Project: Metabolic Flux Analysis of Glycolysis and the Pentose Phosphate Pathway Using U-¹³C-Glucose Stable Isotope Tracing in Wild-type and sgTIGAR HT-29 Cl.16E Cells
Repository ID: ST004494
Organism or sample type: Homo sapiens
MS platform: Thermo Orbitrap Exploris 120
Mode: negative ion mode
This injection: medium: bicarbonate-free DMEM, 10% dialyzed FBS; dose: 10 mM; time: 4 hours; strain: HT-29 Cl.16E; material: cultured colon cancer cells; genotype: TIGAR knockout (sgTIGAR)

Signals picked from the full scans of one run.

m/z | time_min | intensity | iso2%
177.903 | 3.64 | 2.4e5 | -
186.925 | 3.64 | 2.1e5 | -
201.025 | 3.65 | 1.1e6 | -
116.929 | 3.65 | 9.5e5 | -
295.820 | 3.65 | 2.3e5 | -
191.859 | 3.65 | 1.9e5 | -
143.869 | 3.65 | 1.8e5 | -
285.002 | 3.65 | 8.9e5 | -
144.866 | 3.65 | 5.6e5 | -
167.066 | 3.65 | 3.9e5 | -
192.856 | 3.65 | 2.5e5 | -
234.976 | 3.65 | 1.9e5 | -
257.819 | 3.66 | 8.5e5 | -
255.233 | 3.66 | 8.1e5 | -
255.822 | 3.66 | 7.9e5 | -
219.845 | 3.66 | 6.7e5 | -
221.842 | 3.66 | 5.7e5 | -
190.859 | 3.66 | 3.7e5 | -
259.816 | 3.66 | 3.3e5 | -
309.941 | 3.66 | 4.8e5 | -
311.938 | 3.66 | 2.5e5 | -
261.892 | 3.66 | 1.7e5 | -
119.947 | 3.67 | 1.6e6 | -
105.038 | 3.67 | 5.9e5 | -
121.944 | 3.67 | 5.7e5 | -
112.052 | 3.67 | 3.5e5 | -
146.966 | 3.68 | 1.7e6 | -
123.048 | 3.68 | 1.1e6 | -
89.043 | 3.69 | 7.8e5 | -
167.066 | 3.69 | 6.4e5 | -
94.925 | 3.69 | 1.1e6 | -
245.043 | 3.69 | 2.6e5 | -
116.972 | 3.70 | 7.7e5 | -
105.038 | 3.70 | 1.7e6 | -
338.937 | 3.70 | 1.8e5 | -
280.979 | 3.71 | 3.3e5 | -
82.954 | 3.71 | 7.3e5 | -
118.051 | 3.71 | 6.1e5 | -
154.062 | 3.71 | 6.0e5 | -
323.107 | 3.71 | 3.6e5 | -
221.060 | 3.71 | 3.4e5 | -
362.982 | 3.71 | 2.6e5 | -
221.047 | 3.71 | 2.6e5 | -
126.905 | 3.71 | 2.0e5 | -
253.145 | 3.71 | 1.9e5 | -
220.050 | 3.72 | 1.8e6 | -
201.025 | 3.72 | 1.5e6 | -
71.014 | 3.72 | 9.8e5 | -
222.047 | 3.72 | 7.2e5 | -
217.003 | 3.72 | 7.1e5 | -
76.040 | 3.72 | 5.0e5 | -
221.059 | 3.72 | 2.4e5 | -
410.987 | 3.72 | 2.1e5 | -
345.015 | 3.72 | 2.1e5 | -
78.919 | 3.72 | 1.9e5 | -
102.046 | 3.72 | 1.8e5 | -
225.054 | 3.72 | 1.8e5 | -
131.035 | 3.72 | 1.8e5 | -
149.055 | 3.72 | 9.2e5 | -
305.023 | 3.72 | 7.8e5 | -
136.052 | 3.72 | 6.7e5 | -
387.026 | 3.72 | 5.5e5 | -
87.027 | 3.72 | 4.8e5 | -
380.153 | 3.72 | 4.7e5 | -
85.029 | 3.72 | 4.2e5 | -
118.970 | 3.72 | 3.9e5 | -
436.072 | 3.72 | 3.9e5 | -
565.229 | 3.72 | 3.5e5 | -
469.029 | 3.72 | 3.1e5 | -
91.031 | 3.72 | 2.8e5 | -
198.976 | 3.72 | 1.7e5 | -
365.032 | 3.72 | 1.7e5 | -
167.066 | 3.73 | 1.7e6 | -
179.056 | 3.73 | 1.4e6 | -
116.973 | 3.73 | 1.1e6 | -
116.072 | 3.73 | 7.6e5 | -
90.019 | 3.73 | 6.1e5 | -
101.024 | 3.73 | 5.7e5 | -
221.046 | 3.73 | 2.8e5 | -
283.029 | 3.73 | 2.7e5 | -
87.009 | 3.73 | 2.3e5 | -
126.905 | 3.73 | 1.8e5 | -
113.024 | 3.73 | 8.0e5 | -
114.056 | 3.73 | 7.7e5 | -
119.035 | 3.73 | 6.1e5 | -
223.020 | 3.73 | 4.7e5 | -
248.072 | 3.73 | 4.5e5 | -
100.031 | 3.73 | 4.4e5 | -
73.030 | 3.73 | 2.6e5 | -
212.023 | 3.73 | 2.6e5 | -
72.993 | 3.73 | 2.3e5 | -
559.209 | 3.73 | 2.1e5 | -
381.150 | 3.73 | 1.1e6 | -
118.051 | 3.73 | 9.4e5 | -
203.087 | 3.73 | 7.4e5 | -
112.052 | 3.73 | 4.1e5 | -
161.046 | 3.73 | 4.0e5 | -
184.073 | 3.73 | 3.0e5 | -
403.000 | 3.73 | 2.5e5 | -
367.105 | 3.74 | 1.7e6 | -
372.122 | 3.74 | 8.0e5 | -
156.991 | 3.74 | 7.8e5 | -
366.109 | 3.74 | 4.3e5 | 56
143.991 | 3.74 | 2.7e5 | -
371.126 | 3.74 | 2.4e5 | -
377.139 | 3.74 | 2.2e5 | -
131.045 | 3.74 | 2.0e5 | -
377.146 | 3.74 | 1.2e6 | -
152.996 | 3.74 | 8.0e5 | -
407.096 | 3.74 | 4.1e5 | -
371.160 | 3.74 | 2.3e5 | -
256.059 | 3.74 | 1.8e5 | -
389.085 | 3.75 | 1.0e6 | -
413.116 | 3.75 | 1.0e6 | -
112.986 | 3.75 | 8.7e5 | -
75.009 | 3.75 | 7.1e5 | -
116.072 | 3.75 | 6.9e5 | -
148.007 | 3.75 | 3.3e5 | -
83.025 | 3.75 | 3.0e5 | -
304.134 | 3.75 | 2.2e5 | -
394.102 | 3.75 | 1.8e5 | -
317.118 | 3.75 | 1.6e6 | -
167.066 | 3.75 | 1.4e6 | -
168.989 | 3.75 | 5.1e5 | -
316.121 | 3.75 | 4.4e5 | -
132.946 | 3.75 | 4.1e5 | -
286.104 | 3.75 | 4.0e5 | -
313.104 | 3.75 | 3.4e5 | -
311.098 | 3.75 | 3.3e5 | -
333.078 | 3.75 | 2.5e5 | -
275.108 | 3.75 | 2.1e5 | -
654.863 | 3.75 | 1.9e5 | -
126.905 | 3.75 | 1.8e5 | -
89.043 | 3.76 | 1.7e6 | -
269.079 | 3.76 | 5.1e5 | -
183.061 | 3.76 | 2.5e5 | -
119.017 | 3.76 | 2.3e5 | -
221.031 | 3.77 | 2.7e5 | -
157.994 | 3.77 | 1.3e6 | -
320.997 | 3.77 | 4.9e5 | -
418.974 | 3.77 | 4.1e5 | -
614.928 | 3.77 | 2.4e5 | -
516.951 | 3.77 | 2.3e5 | -
250.973 | 3.79 | 3.5e5 | -
787.790 | 3.79 | 2.4e5 | -
352.928 | 3.79 | 2.2e5 | -
130.087 | 3.80 | 7.5e5 | -
396.979 | 3.80 | 3.0e5 | -
71.875 | 3.80 | 6.9e5 | -
729.883 | 3.80 | 2.4e5 | -
786.786 | 3.81 | 1.1e6 | -
524.854 | 3.81 | 5.2e5 | -
788.784 | 3.81 | 3.3e5 | -
328.901 | 3.81 | 1.4e6 | -
338.969 | 3.81 | 6.1e5 | -
916.763 | 3.81 | 3.3e5 | -
750.848 | 3.81 | 2.1e5 | -
770.812 | 3.81 | 1.8e5 | -
650.872 | 3.82 | 1.6e6 | 13
826.856 | 3.82 | 8.8e5 | -
624.829 | 3.82 | 4.3e5 | -
139.976 | 3.82 | 2.4e5 | -
240.992 | 3.82 | 2.0e5 | -
830.852 | 3.82 | 2.0e5 | -
689.812 | 3.82 | 1.9e5 | -
532.925 | 3.82 | 1.8e6 | -
255.971 | 3.82 | 1.7e6 | -
728.879 | 3.82 | 1.5e6 | -
748.849 | 3.82 | 1.4e6 | -
747.854 | 3.82 | 1.2e6 | -
454.918 | 3.82 | 1.1e6 | -
846.826 | 3.82 | 1.1e6 | 19
408.911 | 3.82 | 9.3e5 | -
310.934 | 3.82 | 9.1e5 | -
622.831 | 3.82 | 7.1e5 | -
134.943 | 3.82 | 6.8e5 | -
720.808 | 3.82 | 5.0e5 | -
526.852 | 3.82 | 4.7e5 | -
72.097 | 3.82 | 4.3e5 | -
818.786 | 3.82 | 4.2e5 | -
886.762 | 3.82 | 3.8e5 | -
820.783 | 3.82 | 3.6e5 | -
885.766 | 3.82 | 2.6e5 | -
1041.785 | 3.82 | 2.5e5 | -
589.837 | 3.82 | 2.1e5 | -
355.919 | 3.82 | 2.1e5 | -
740.858 | 3.82 | 1.9e5 | -
730.837 | 3.82 | 1.9e5 | -
132.946 | 3.83 | 1.7e6 | -
203.087 | 3.83 | 1.5e6 | -
980.742 | 3.83 | 1.1e6 | 81
330.898 | 3.83 | 6.2e5 | -
590.832 | 3.83 | 5.8e5 | -
82.762 | 3.83 | 5.6e5 | -
722.806 | 3.83 | 4.2e5 | -
534.883 | 3.83 | 1.7e5 | -
1038.783 | 3.83 | 1.2e6 | 78
428.875 | 3.83 | 6.3e5 | -
604.865 | 3.83 | 6.0e5 | -
828.854 | 3.83 | 5.0e5 | -
230.923 | 3.83 | 3.9e5 | -
632.860 | 3.83 | 3.2e5 | -
544.904 | 3.83 | 2.9e5 | -
494.957 | 3.83 | 2.7e5 | -
731.881 | 3.83 | 1.8e5 | -
784.788 | 3.83 | 1.8e6 | -
882.765 | 3.83 | 1.6e6 | 63
649.877 | 3.83 | 1.5e6 | -
688.809 | 3.83 | 1.3e6 | -
588.834 | 3.83 | 1.3e6 | -
426.877 | 3.83 | 1.2e6 | -
551.900 | 3.83 | 1.1e6 | -
71.875 | 3.83 | 1.0e6 | -
552.895 | 3.83 | 9.7e5 | -
506.888 | 3.83 | 8.8e5 | -
944.803 | 3.83 | 7.6e5 | 15
201.071 | 3.83 | 6.8e5 | 25
142.975 | 3.83 | 4.7e5 | -
924.833 | 3.83 | 4.4e5 | -
435.951 | 3.83 | 4.1e5 | -
120.032 | 3.83 | 3.3e5 | -
533.928 | 3.83 | 3.2e5 | -
436.906 | 3.83 | 3.1e5 | -
93.648 | 3.83 | 3.1e5 | -
446.927 | 3.83 | 2.8e5 | -
335.930 | 3.83 | 2.6e5 | -
82.984 | 3.83 | 2.6e5 | -
827.859 | 3.83 | 2.5e5 | -
1042.780 | 3.83 | 2.5e5 | -
918.760 | 3.83 | 2.4e5 | -
943.808 | 3.84 | 5.6e5 | -
134.943 | 3.84 | 3.8e5 | -
159.992 | 3.84 | 3.8e5 | -
749.853 | 3.84 | 3.6e5 | -
410.910 | 3.84 | 3.3e5 | -
690.808 | 3.84 | 2.5e5 | -
492.855 | 3.84 | 1.8e5 | -
1024.808 | 3.84 | 2.0e5 | -
626.827 | 3.84 | 1.9e5 | -
534.923 | 3.85 | 5.3e5 | -
299.002 | 3.85 | 3.9e5 | -
606.862 | 3.85 | 3.7e5 | -
490.857 | 3.85 | 3.3e5 | -
1022.810 | 3.85 | 1.9e5 | -
730.877 | 3.85 | 6.8e5 | -
436.946 | 3.85 | 6.5e5 | -
337.974 | 3.85 | 3.8e5 | -
687.814 | 3.85 | 3.6e5 | -
508.886 | 3.85 | 3.5e5 | -
338.929 | 3.85 | 3.2e5 | -
312.933 | 3.85 | 2.6e5 | -
984.739 | 3.86 | 3.1e5 | -
926.831 | 3.86 | 2.8e5 | -
201.071 | 3.87 | 3.9e5 | -
118.051 | 3.88 | 5.8e5 | -
156.996 | 3.88 | 3.0e5 | -
770.812 | 3.88 | 2.2e5 | -
868.789 | 3.88 | 2.0e5 | -
161.046 | 3.89 | 2.4e5 | -
964.768 | 3.89 | 2.2e5 | -
159.965 | 3.89 | 4.6e5 | -
672.835 | 3.89 | 2.0e5 | -
712.905 | 3.90 | 2.4e5 | 34
116.072 | 3.90 | 3.9e5 | -
614.928 | 3.90 | 3.6e5 | -
866.791 | 3.90 | 3.5e5 | -
320.997 | 3.91 | 7.6e5 | 9
418.974 | 3.91 | 6.0e5 | -
768.814 | 3.91 | 5.1e5 | -
670.837 | 3.91 | 5.0e5 | -
161.046 | 3.91 | 4.2e5 | -
392.880 | 3.91 | 2.2e5 | -
311.098 | 3.91 | 1.9e5 | -
112.052 | 3.91 | 3.9e5 | -
113.024 | 3.91 | 3.7e5 | -
112.986 | 3.91 | 3.3e5 | -
71.014 | 3.91 | 1.7e5 | -
89.043 | 3.91 | 1.7e5 | -
399.151 | 3.92 | 6.2e5 | -
516.951 | 3.92 | 3.5e5 | -
167.066 | 3.92 | 3.4e5 | -
572.860 | 3.92 | 3.2e5 | -
118.041 | 3.92 | 3.0e5 | -
74.024 | 3.92 | 2.1e5 | -
118.051 | 3.92 | 1.6e6 | -
89.024 | 3.92 | 1.1e6 | -
92.034 | 3.92 | 9.5e5 | -
223.020 | 3.92 | 4.4e5 | -
200.054 | 3.92 | 2.2e5 | -
201.026 | 3.92 | 1.3e6 | -
158.989 | 3.92 | 9.4e5 | -
85.029 | 3.92 | 3.5e5 | -
294.960 | 3.92 | 1.9e5 | -
216.028 | 3.92 | 1.8e5 | -
112.986 | 3.93 | 3.1e5 | -
132.030 | 3.93 | 1.9e5 | -
392.937 | 3.93 | 1.9e5 | -
85.004 | 3.93 | 5.3e5 | -
119.017 | 3.93 | 5.3e5 | -
173.057 | 3.93 | 3.1e5 | -
83.025 | 3.93 | 2.4e5 | -
272.054 | 3.93 | 1.7e5 | -
221.031 | 3.94 | 1.3e6 | -
159.965 | 3.94 | 5.6e5 | -
235.974 | 3.94 | 2.9e5 | -
752.840 | 3.94 | 2.2e5 | -
201.124 | 3.94 | 2.0e5 | -
242.044 | 3.94 | 1.1e6 | -
112.052 | 3.95 | 4.2e5 | -
298.130 | 3.95 | 1.7e5 | -
173.057 | 3.96 | 4.8e5 | -
556.886 | 3.97 | 1.7e5 | -
654.863 | 3.98 | 2.4e5 | -
154.947 | 4.00 | 3.3e5 | -
162.940 | 4.00 | 2.8e5 | -
85.004 | 4.01 | 5.1e5 | -
116.973 | 4.01 | 2.8e5 | -
116.929 | 4.02 | 3.0e5 | -
172.958 | 4.02 | 2.5e5 | -
105.019 | 4.02 | 1.8e5 | -
154.947 | 4.02 | 3.5e5 | -
158.939 | 4.03 | 2.0e5 | -
75.009 | 4.04 | 5.2e5 | -
149.046 | 4.04 | 4.8e5 | -
116.929 | 4.04 | 4.0e5 | -
215.029 | 4.05 | 1.7e6 | -
283.091 | 4.05 | 6.9e5 | -
231.002 | 4.05 | 6.4e5 | 7
228.028 | 4.05 | 5.3e5 | 11
299.065 | 4.05 | 4.9e5 | 8
112.052 | 4.05 | 3.7e5 | -
154.062 | 4.05 | 2.4e5 | -
271.091 | 4.05 | 2.0e5 | -
212.054 | 4.06 | 1.2e6 | -
188.010 | 4.06 | 2.7e5 | -
77.015 | 4.06 | 3.5e5 | -
116.973 | 4.07 | 2.8e5 | -
143.991 | 4.07 | 3.4e5 | -
203.028 | 4.07 | 2.5e5 | -
124.007 | 4.08 | 1.4e6 | -
305.023 | 4.08 | 1.7e5 | -
167.021 | 4.09 | 1.2e6 | -
146.966 | 4.09 | 6.6e5 | -
116.929 | 4.09 | 4.1e5 | -
79.957 | 4.09 | 2.5e5 | -
75.009 | 4.10 | 1.0e6 | -
220.007 | 4.10 | 4.8e5 | -
224.021 | 4.10 | 3.5e5 | -
221.984 | 4.10 | 2.7e5 | -
194.906 | 4.10 | 1.9e5 | -
88.040 | 4.10 | 1.9e6 | -
224.959 | 4.10 | 5.9e5 | -
125.011 | 4.10 | 5.6e5 | -
206.010 | 4.10 | 5.0e5 | -
277.048 | 4.10 | 2.4e5 | -
282.027 | 4.10 | 5.8e5 | -
286.040 | 4.10 | 3.5e5 | -
181.966 | 4.10 | 1.9e5 | -
126.012 | 4.11 | 3.4e5 | -
273.000 | 4.11 | 1.0e6 | -
596.945 | 4.11 | 5.3e5 | -
743.942 | 4.11 | 2.2e5 | -
612.919 | 4.11 | 1.7e5 | -
77.015 | 4.12 | 9.3e5 | -
92.034 | 4.12 | 7.3e5 | -
580.971 | 4.12 | 5.7e5 | 29
418.001 | 4.12 | 5.0e5 | -
168.989 | 4.12 | 5.0e5 | -
574.963 | 4.12 | 3.4e5 | -
121.030 | 4.12 | 2.8e5 | -
449.949 | 4.12 | 2.3e5 | -
128.035 | 4.12 | 9.3e5 | -
558.989 | 4.12 | 5.9e5 | -
433.974 | 4.12 | 5.9e5 | -
809.018 | 4.12 | 3.0e5 | 36
121.033 | 4.12 | 2.6e5 | -
217.952 | 4.12 | 2.3e5 | -
205.922 | 4.12 | 2.2e5 | -
466.124 | 4.12 | 2.0e5 | -
193.082 | 4.12 | 1.9e5 | -
721.960 | 4.12 | 1.8e5 | -
75.009 | 4.13 | 1.7e6 | -
537.007 | 4.13 | 6.5e5 | -
117.019 | 4.13 | 5.2e5 | -
125.005 | 4.13 | 4.8e5 | -
396.019 | 4.13 | 4.0e5 | -
411.993 | 4.13 | 3.9e5 | -
138.040 | 4.13 | 3.7e5 | -
543.015 | 4.13 | 2.8e5 | -
749.081 | 4.13 | 2.5e5 | -
646.048 | 4.13 | 2.2e5 | -
787.037 | 4.13 | 2.2e5 | -
662.022 | 4.13 | 2.0e5 | -
165.019 | 4.13 | 2.0e5 | -
777.118 | 4.13 | 1.7e5 | -
125.007 | 4.13 | 8.9e5 | -
499.051 | 4.13 | 7.9e5 | 17
521.033 | 4.13 | 6.3e5 | -
136.892 | 4.13 | 4.8e5 | -
624.066 | 4.13 | 2.3e5 | -
